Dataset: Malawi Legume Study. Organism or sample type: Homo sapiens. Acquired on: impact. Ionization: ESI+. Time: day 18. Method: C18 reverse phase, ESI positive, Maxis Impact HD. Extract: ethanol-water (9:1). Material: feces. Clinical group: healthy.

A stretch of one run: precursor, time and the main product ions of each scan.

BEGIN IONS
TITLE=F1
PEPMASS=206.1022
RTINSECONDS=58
81.067 45
103.048 58
116.998 51
118.064 70
132.079 70
142.063 70
143.073 42
144.081 58
146.060 447
147.066 52
153.026 66
159.094 138
168.008 51
170.059 110
171.073 44
177.046 58
178.050 47
187.006 37
188.038 40
188.072 999
189.079 234
203.130 52
END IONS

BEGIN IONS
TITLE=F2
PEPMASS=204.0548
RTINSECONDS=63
97.989 88
103.037 88
114.053 73
118.064 191
123.063 100
125.992 97
132.080 50
137.017 85
143.078 62
145.065 71
146.058 259
158.976 71
159.008 50
163.005 56
168.989 62
187.073 76
188.071 999
END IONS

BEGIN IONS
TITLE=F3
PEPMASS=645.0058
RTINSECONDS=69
182.083 555
250.845 466
255.090 689
281.890 511
322.028 955
371.925 577
390.798 533
399.143 799
410.941 600
417.849 555
441.197 466
443.981 444
447.021 444
466.445 689
468.553 999
492.911 577
520.704 466
522.403 555
526.639 666
532.539 488
539.905 777
540.933 422
END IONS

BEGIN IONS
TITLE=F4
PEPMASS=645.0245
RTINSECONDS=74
105.033 566
125.032 450
207.054 266
378.101 350
383.950 599
392.902 350
403.395 483
436.014 400
463.310 433
473.509 999
478.340 316
481.909 333
484.415 350
498.513 400
506.853 549
507.167 466
545.381 316
561.358 283
563.038 416
566.740 350
581.820 483
597.949 333
END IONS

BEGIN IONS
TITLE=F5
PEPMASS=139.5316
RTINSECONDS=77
79.020 187
88.022 271
93.076 318
111.965 168
116.967 999
131.974 439
END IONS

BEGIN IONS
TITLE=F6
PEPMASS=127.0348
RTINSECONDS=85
84.959 523
86.962 35
99.035 34
102.969 160
108.045 59
112.965 27
115.027 32
118.012 38
120.987 42
127.039 999
END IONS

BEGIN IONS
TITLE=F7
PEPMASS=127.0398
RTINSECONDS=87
84.959 345
88.025 44
102.957 30
107.027 48
109.028 85
127.039 999
END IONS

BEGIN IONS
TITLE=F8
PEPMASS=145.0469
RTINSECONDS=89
84.960 999
85.038 53
99.044 148
102.970 245
104.008 138
104.046 127
117.000 50
120.978 103
121.016 50
122.019 741
124.014 96
124.035 49
125.985 163
127.040 180
130.030 103
133.032 54
134.039 45
135.041 41
138.989 60
140.029 81
142.986 77
145.050 434
END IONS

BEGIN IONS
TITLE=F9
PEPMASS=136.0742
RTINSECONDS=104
95.046 94
105.036 82
117.029 119
125.001 70
125.036 82
136.076 999
END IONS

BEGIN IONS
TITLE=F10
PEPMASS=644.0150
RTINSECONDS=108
158.081 120
160.991 70
177.019 73
285.075 76
291.965 100
312.189 100
338.861 73
375.048 96
382.166 73
399.420 106
411.971 73
467.886 66
469.077 93
475.858 73
491.077 90
492.823 110
493.809 80
523.445 80
542.794 93
640.994 116
642.354 70
644.008 999
END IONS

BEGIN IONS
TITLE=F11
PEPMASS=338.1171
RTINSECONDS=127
93.071 87
132.103 99
133.104 71
144.074 123
164.061 115
164.081 123
173.084 67
207.126 75
217.077 83
228.790 95
234.838 75
242.030 127
243.085 79
264.043 87
268.013 95
296.917 103
300.874 111
314.179 75
319.976 95
336.012 83
336.210 155
338.112 999
END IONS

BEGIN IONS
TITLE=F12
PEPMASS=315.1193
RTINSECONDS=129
86.099 83
105.035 56
118.124 64
121.082 64
129.101 54
149.059 999
150.064 173
168.037 56
175.152 61
178.984 66
191.016 73
199.119 51
200.990 100
211.077 51
212.165 51
239.020 100
245.012 66
248.894 54
251.857 54
256.024 81
295.098 61
296.112 76
END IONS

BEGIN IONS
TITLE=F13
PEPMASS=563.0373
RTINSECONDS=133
123.036 95
200.046 69
200.102 95
254.121 90
271.039 69
272.032 71
273.023 85
288.728 77
293.015 999
294.021 172
311.022 122
325.207 69
327.194 85
363.016 161
365.018 69
371.760 82
373.014 82
416.108 74
439.195 106
482.527 66
499.468 74
542.190 85
END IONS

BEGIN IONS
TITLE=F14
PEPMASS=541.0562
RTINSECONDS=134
155.968 39
156.012 535
157.012 68
185.081 34
236.971 45
243.107 39
269.137 45
270.971 43
270.992 49
271.032 999
271.998 46
272.037 247
273.017 43
296.107 32
363.007 42
390.904 34
403.978 53
416.036 43
439.483 51
472.669 49
534.443 51
538.026 42
END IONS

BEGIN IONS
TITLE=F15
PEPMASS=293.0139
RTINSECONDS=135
86.094 49
93.068 66
104.053 66
125.850 54
136.068 61
139.041 64
156.012 72
166.090 56
169.930 69
172.141 56
178.940 64
201.007 59
201.043 66
221.130 64
230.905 59
235.073 56
237.071 59
248.173 49
250.972 66
269.081 59
271.848 61
293.011 999
END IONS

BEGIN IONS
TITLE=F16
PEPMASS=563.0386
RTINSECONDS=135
140.068 49
231.992 50
271.031 76
292.982 91
293.013 999
294.009 136
295.010 118
298.818 74
311.023 83
363.009 155
364.007 52
382.453 58
422.947 70
460.259 52
461.434 52
462.928 50
470.234 62
476.933 52
495.512 74
513.372 50
519.299 50
544.161 52
END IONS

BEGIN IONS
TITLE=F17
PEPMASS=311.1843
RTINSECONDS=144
81.072 113
183.146 64
207.058 97
207.101 90
214.116 106
215.054 64
216.183 74
219.026 68
224.996 81
235.126 74
238.062 90
249.026 84
257.087 97
264.111 71
272.164 97
273.049 110
278.943 81
288.069 74
293.174 235
306.941 103
309.201 122
311.184 999
END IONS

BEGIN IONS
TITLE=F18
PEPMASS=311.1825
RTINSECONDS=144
84.079 101
111.081 76
117.000 104
120.083 87
165.048 76
176.999 104
197.122 76
207.266 104
222.102 142
223.945 80
237.175 177
242.826 97
243.061 114
257.078 111
263.162 118
278.190 90
283.020 83
293.210 87
295.165 90
298.015 83
309.204 97
311.184 999
END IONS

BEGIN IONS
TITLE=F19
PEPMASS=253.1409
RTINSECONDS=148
129.090 59
134.054 101
141.129 111
143.043 59
157.033 107
163.978 91
208.972 68
229.023 111
229.070 72
231.006 68
231.146 72
236.940 52
240.938 166
247.017 62
249.063 75
253.142 999
END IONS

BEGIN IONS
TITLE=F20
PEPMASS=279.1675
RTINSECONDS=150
75.027 73
86.094 96
90.980 65
95.087 73
107.084 68
120.079 999
121.082 85
132.098 82
137.024 59
154.986 65
165.005 54
170.045 62
170.969 85
175.060 73
176.036 76
183.164 65
186.993 73
193.059 68
197.102 59
198.958 71
244.976 76
261.119 113
END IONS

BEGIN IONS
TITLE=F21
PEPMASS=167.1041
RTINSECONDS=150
84.959 620
102.971 127
112.965 37
120.985 69
124.087 39
125.089 35
125.986 256
126.072 42
132.980 62
133.013 40
137.993 46
143.994 200
144.063 39
144.982 40
145.006 37
151.015 58
162.010 117
163.011 42
167.103 999
END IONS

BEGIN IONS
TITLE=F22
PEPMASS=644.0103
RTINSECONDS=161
160.985 80
181.029 77
197.130 87
232.069 100
318.208 80
318.950 106
325.032 96
325.074 80
340.246 87
369.074 87
373.015 80
419.756 100
434.032 84
460.512 119
465.405 100
485.057 84
487.014 154
533.986 90
538.557 80
566.958 87
591.051 84
644.013 999
END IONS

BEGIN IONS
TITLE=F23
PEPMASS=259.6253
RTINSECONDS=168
105.072 72
108.053 61
109.101 64
110.066 64
124.073 136
126.089 155
139.073 80
141.123 72
159.000 64
159.079 64
164.073 78
165.079 78
174.119 64
178.084 69
186.109 200
188.037 78
194.161 67
197.086 999
206.021 72
230.099 189
237.035 86
252.052 78
END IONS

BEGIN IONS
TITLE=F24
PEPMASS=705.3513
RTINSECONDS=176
137.059 181
201.049 93
235.073 136
256.059 161
265.107 102
280.064 93
291.060 207
298.106 99
323.089 702
324.092 226
325.110 91
344.111 93
422.043 93
422.162 125
439.186 337
440.195 226
494.199 96
589.254 105
611.089 93
635.437 91
644.012 181
705.353 999
END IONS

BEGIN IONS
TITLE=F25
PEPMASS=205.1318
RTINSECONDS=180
80.949 76
146.011 108
152.034 86
160.046 155
162.011 79
162.971 92
165.116 67
167.080 95
170.995 63
176.022 73
176.935 76
178.104 67
178.122 168
180.023 117
181.020 108
182.066 79
186.008 76
186.992 54
192.079 98
205.129 999
END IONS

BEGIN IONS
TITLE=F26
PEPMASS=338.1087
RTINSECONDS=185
83.084 268
87.022 131
126.092 147
128.964 180
143.116 137
154.087 137
164.073 546
178.014 137
181.078 137
182.080 868
199.082 142
211.102 142
247.017 169
276.903 175
279.022 158
285.126 240
304.024 169
305.150 158
320.873 142
324.915 142
335.164 180
338.108 999
END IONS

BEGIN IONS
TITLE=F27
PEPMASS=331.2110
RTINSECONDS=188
105.029 62
107.073 38
110.976 38
114.978 35
149.059 80
169.087 39
194.078 50
199.149 33
214.051 38
225.089 53
246.102 41
262.977 62
267.105 76
276.082 42
285.175 44
288.229 36
292.942 65
295.108 73
303.858 42
328.136 41
329.196 170
331.211 999
END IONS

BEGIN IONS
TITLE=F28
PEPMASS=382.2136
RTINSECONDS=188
120.084 124
139.097 63
140.080 82
158.056 52
180.102 999
181.084 65
181.104 85
203.139 56
220.096 72
226.167 52
226.957 54
238.972 63
241.819 65
290.894 52
302.027 85
305.189 321
315.066 52
331.222 89
349.136 111
362.303 78
364.091 70
371.223 56
END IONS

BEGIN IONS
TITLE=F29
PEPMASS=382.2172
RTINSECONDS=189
126.093 59
180.102 999
181.103 90
195.033 61
225.069 87
226.880 73
241.161 85
252.136 80
288.166 73
293.112 66
298.945 71
300.078 87
305.186 392
306.187 85
313.987 71
334.115 66
337.196 61
340.080 59
353.137 66
358.951 64
366.088 66
375.138 61
END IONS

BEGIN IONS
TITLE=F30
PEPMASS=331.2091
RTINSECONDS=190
78.040 19
118.087 15
149.058 56
172.839 16
187.868 15
192.893 19
226.104 16
243.061 26
245.055 20
263.080 21
264.850 17
271.078 19
291.032 23
296.162 20
299.052 21
310.078 24
313.213 20
323.207 16
329.115 21
329.193 168
329.235 26
331.210 999
END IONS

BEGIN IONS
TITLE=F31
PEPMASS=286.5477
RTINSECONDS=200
133.022 102
133.068 82
154.075 73
170.023 99
170.057 69
190.962 82
197.052 73
223.122 82
229.042 145
240.090 99
244.048 102
246.926 79
249.161 69
253.982 89
262.041 69
264.031 119
267.103 79
268.235 69
274.984 96
275.042 999
275.271 112
276.119 73
END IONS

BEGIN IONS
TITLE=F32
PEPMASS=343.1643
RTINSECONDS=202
76.922 116
163.075 146
185.128 113
202.086 179
203.026 86
211.025 103
216.112 86
237.271 116
265.068 100
274.076 106
282.259 86
285.062 100
295.751 113
296.733 100
304.165 93
316.038 86
324.274 106
327.063 93
327.170 149
338.993 86
340.044 86
343.161 999
END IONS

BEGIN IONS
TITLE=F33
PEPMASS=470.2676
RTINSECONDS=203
83.087 91
159.144 100
166.087 122
181.111 83
194.068 86
213.136 105
233.003 75
238.011 94
239.166 75
257.188 77
280.050 91
285.166 147
293.992 80
344.174 479
345.186 443
347.188 130
354.007 83
356.057 100
428.118 77
468.252 196
468.294 100
470.263 999
END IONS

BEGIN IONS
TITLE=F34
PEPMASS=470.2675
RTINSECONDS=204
126.087 87
136.858 82
152.070 96
161.015 87
186.125 71
197.788 76
227.157 87
277.096 76
301.153 136
303.093 79
309.218 79
344.054 90
344.177 205
345.182 281
346.128 136
346.185 229
419.100 126
426.673 74
427.188 131
432.466 76
468.257 145
470.269 999
END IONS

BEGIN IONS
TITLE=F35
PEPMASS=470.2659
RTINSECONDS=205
133.025 84
152.073 84
200.153 91
210.137 98
213.142 96
214.993 70
238.979 79
285.159 353
286.159 91
344.103 89
344.175 243
345.177 679
346.188 175
369.918 74
380.836 82
418.085 96
447.201 74
448.257 77
467.505 79
468.249 120
468.305 154
470.265 999
END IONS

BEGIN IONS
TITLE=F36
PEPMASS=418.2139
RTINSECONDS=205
86.099 80
90.977 80
110.979 106
120.085 111
159.027 87
194.091 85
232.112 98
234.117 162
281.011 93
294.137 999
294.933 77
295.137 207
296.139 77
320.989 87
347.066 74
352.022 101
357.234 85
363.675 74
373.952 74
382.978 77
396.252 90
418.219 662
END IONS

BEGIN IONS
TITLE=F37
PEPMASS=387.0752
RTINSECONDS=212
115.074 76
116.079 93
134.994 93
183.117 119
203.067 136
229.099 89
244.048 93
252.948 79
285.169 86
301.029 93
301.918 96
324.008 116
324.134 109
331.082 83
346.254 86
357.035 93
369.072 142
371.113 112
372.116 83
385.035 165
385.177 999
385.297 86
END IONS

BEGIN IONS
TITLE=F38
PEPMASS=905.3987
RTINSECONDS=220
205.087 81
228.093 83
433.907 78
489.196 92
508.227 78
519.452 94
538.153 92
594.150 70
597.215 94
597.345 70
608.022 70
611.641 70
617.025 73
630.209 81
642.314 78
676.277 75
686.259 102
792.675 83
811.920 73
843.149 92
849.215 75
905.393 999
END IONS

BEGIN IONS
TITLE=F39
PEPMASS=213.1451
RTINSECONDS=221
84.962 82
95.049 73
116.002 63
120.977 86
125.988 57
143.988 82
150.901 51
152.927 63
159.006 82
162.000 57
166.085 57
184.043 67
191.009 130
192.093 105
194.029 67
195.133 79
206.877 98
213.147 999
END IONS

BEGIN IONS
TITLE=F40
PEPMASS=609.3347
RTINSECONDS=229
124.079 118
180.102 999
182.080 283
287.134 125
301.155 138
302.167 102
303.170 871
317.152 207
320.043 105
325.146 204
407.743 108
431.942 122
460.151 115
466.994 145
468.438 131
484.242 138
486.735 118
512.044 161
521.445 131
592.592 118
607.283 204
609.333 480
END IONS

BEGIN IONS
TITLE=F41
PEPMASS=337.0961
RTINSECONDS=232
113.058 547
115.000 547
122.067 471
126.097 660
129.101 509
186.049 490
193.070 471
195.119 414
203.138 603
228.959 490
231.977 603
244.152 452
251.141 433
253.086 622
273.102 433
302.143 433
314.948 452
319.051 547
324.142 414
325.147 999
326.154 924
335.179 678
END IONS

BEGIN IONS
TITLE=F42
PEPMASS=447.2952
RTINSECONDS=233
86.098 72
165.889 68
167.032 70
211.152 72
233.113 58
233.145 56
245.143 89
246.018 74
246.987 62
255.045 74
270.976 62
328.950 64
336.132 60
337.962 62
360.007 66
364.924 64
410.287 60
413.269 79
414.906 74
419.688 58
445.237 163
447.297 999
END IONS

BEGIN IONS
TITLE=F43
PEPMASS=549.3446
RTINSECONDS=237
164.069 49
198.114 56
211.123 52
224.134 63
225.137 154
226.142 54
227.159 59
241.170 86
271.135 55
299.175 999
300.181 721
301.189 306
302.193 77
423.253 194
424.261 262
425.266 149
426.272 221
470.054 49
475.171 52
547.270 90
547.327 705
549.344 880
END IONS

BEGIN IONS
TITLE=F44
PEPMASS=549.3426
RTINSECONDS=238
147.037 32
153.058 34
178.091 44
225.138 45
226.141 29
241.171 35
244.122 30
285.159 58
299.177 999
300.181 872
301.189 271
302.196 33
394.212 30
423.256 100
424.255 204
425.269 89
426.275 122
452.486 32
478.166 33
547.278 44
547.329 660
549.344 901
END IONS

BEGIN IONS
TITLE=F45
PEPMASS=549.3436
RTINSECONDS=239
166.085 42
225.143 91
226.144 35
240.164 24
241.175 34
272.148 24
285.159 61
286.160 25
299.176 810
300.183 579
301.191 200
302.132 36
302.194 25
302.882 29
422.247 40
423.248 72
424.260 203
425.266 74
426.271 109
427.282 31
547.327 481
549.344 999
END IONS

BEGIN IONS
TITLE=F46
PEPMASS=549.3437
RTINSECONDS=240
102.069 22
164.071 22
166.084 28
225.145 28
226.143 36
239.153 50
241.168 65
249.101 31
271.143 40
281.167 23
299.176 638
300.183 474
301.190 199
302.191 42
415.316 29
424.260 134
425.264 77
426.274 98
466.147 23
542.340 31
547.326 440
549.346 999
END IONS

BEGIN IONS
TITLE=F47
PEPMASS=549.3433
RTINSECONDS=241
136.110 33
164.071 47
225.140 33
226.147 58
239.153 65
240.162 37
242.176 35
272.153 47
299.175 701
300.133 33
300.184 535
301.190 246
302.191 67
422.237 51
424.261 189
425.268 104
426.276 156
433.333 55
486.035 35
547.253 32
547.330 236
549.345 999
END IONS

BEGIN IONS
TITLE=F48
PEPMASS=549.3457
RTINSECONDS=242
171.040 36
180.105 39
225.140 111
226.144 75
227.154 57
241.175 65
271.145 49
272.144 34
283.096 52
287.786 39
299.176 999
300.181 604
301.189 242
302.189 46
318.140 47
422.245 57
423.242 54
424.261 88
425.272 106
426.273 77
547.328 349
549.343 627
END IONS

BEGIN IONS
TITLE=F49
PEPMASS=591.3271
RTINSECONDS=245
164.072 120
225.140 131
226.144 122
269.129 135
285.165 189
290.923 88
299.141 169
301.154 141
303.171 99
343.166 821
344.130 94
344.173 965
345.183 607
346.184 144
464.206 107
466.234 536
467.240 139
468.244 201
469.257 165
470.271 369
589.300 377
591.319 999
END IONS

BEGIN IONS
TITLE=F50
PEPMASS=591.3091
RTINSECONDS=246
180.104 116
271.145 108
283.149 74
285.161 182
286.164 102
289.170 65
299.142 284
333.192 74
343.165 913
344.172 999
345.179 227
392.211 67
406.207 94
464.210 104
465.227 87
466.234 521
467.239 122
468.247 201
469.248 77
470.269 253
588.294 77
589.302 192
END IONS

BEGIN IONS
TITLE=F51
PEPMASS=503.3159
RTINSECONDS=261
164.082 107
195.023 113
208.084 91
215.946 116
222.111 110
251.150 91
288.749 116
333.083 91
344.002 87
349.989 81
350.882 123
362.167 91
377.963 87
389.289 97
413.025 87
417.080 100
436.141 97
457.665 84
471.700 87
477.044 97
501.181 94
503.319 999
END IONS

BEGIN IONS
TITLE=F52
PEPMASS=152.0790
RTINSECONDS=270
92.011 222
92.901 196
101.030 548
109.865 215
111.013 183
111.116 170
116.000 144
117.042 163
120.059 170
129.016 137
129.065 999
131.052 150
138.022 287
138.069 418
139.026 104
139.977 183
141.071 242
141.145 170
144.124 131
149.820 118
152.079 202
END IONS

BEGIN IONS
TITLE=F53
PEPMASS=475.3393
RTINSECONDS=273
107.082 90
109.103 83
164.073 127
187.077 83
197.024 134
218.081 131
219.248 103
223.997 107
245.979 83
273.197 83
275.133 117
282.987 100
307.101 158
364.845 103
386.996 96
397.179 100
402.159 86
417.803 90
423.102 96
430.877 86
473.303 100
475.340 999
END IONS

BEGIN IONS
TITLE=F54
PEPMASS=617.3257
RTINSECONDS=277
202.080 336
227.926 253
245.936 340
246.923 307
247.931 572
248.918 294
285.945 257
291.934 245
313.148 299
314.159 303
325.149 464
327.181 245
331.953 245
333.953 315
351.964 489
393.969 377
455.993 361
475.999 240
477.990 381
540.007 501
558.021 307
617.330 999
END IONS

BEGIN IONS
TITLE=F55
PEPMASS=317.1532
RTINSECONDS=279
78.042 60
117.998 70
121.068 53
126.092 57
130.063 62
149.059 471
166.087 79
177.013 57
180.101 999
181.049 81
189.106 55
221.872 64
223.127 72
224.059 247
228.066 70
245.878 57
252.123 62
254.076 92
295.171 53
303.166 68
307.154 60
317.156 87
END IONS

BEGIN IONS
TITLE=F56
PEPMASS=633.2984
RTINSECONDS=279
87.023 82
222.040 140
254.069 159
334.221 88
347.128 304
348.134 110
365.139 402
366.143 88
367.160 298
368.158 118
377.139 274
383.016 159
454.194 161
500.406 85
508.234 118
510.243 85
526.225 82
538.168 88
550.101 131
561.051 99
631.271 129
633.293 999
END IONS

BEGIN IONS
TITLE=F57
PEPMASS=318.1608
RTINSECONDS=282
120.990 99
121.088 67
124.073 102
136.113 73
137.062 82
138.090 213
167.093 67
176.092 76
180.102 999
181.106 149
198.080 79
200.173 111
202.999 111
206.049 301
224.062 178
240.051 93
241.044 73
242.072 178
259.108 93
275.136 91
289.127 67
295.123 73
END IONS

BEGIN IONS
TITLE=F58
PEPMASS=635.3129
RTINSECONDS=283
180.095 116
224.059 476
237.891 122
242.069 314
331.138 159
332.134 149
347.129 245
349.144 506
353.116 112
365.139 232
367.159 794
368.155 238
419.686 122
454.201 146
456.223 278
463.111 116
466.244 122
510.224 278
511.233 122
587.004 119
633.293 241
635.314 999
END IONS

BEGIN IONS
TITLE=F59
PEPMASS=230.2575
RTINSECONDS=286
121.100 583
133.101 805
158.929 472
167.920 999
171.059 500
181.034 750
184.086 583
186.058 611
193.120 722
206.031 500
210.057 555
212.239 611
217.227 500
217.798 638
218.011 944
228.177 472
END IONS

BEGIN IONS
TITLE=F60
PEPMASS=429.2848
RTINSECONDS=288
133.062 68
144.079 49
272.886 55
273.007 64
295.133 49
299.114 91
338.252 51
342.226 51
348.954 72
362.197 74
363.955 55
369.990 87
373.234 70
379.053 57
380.119 49
384.066 53
388.450 57
395.312 64
413.300 125
420.418 81
426.744 68
429.285 999
END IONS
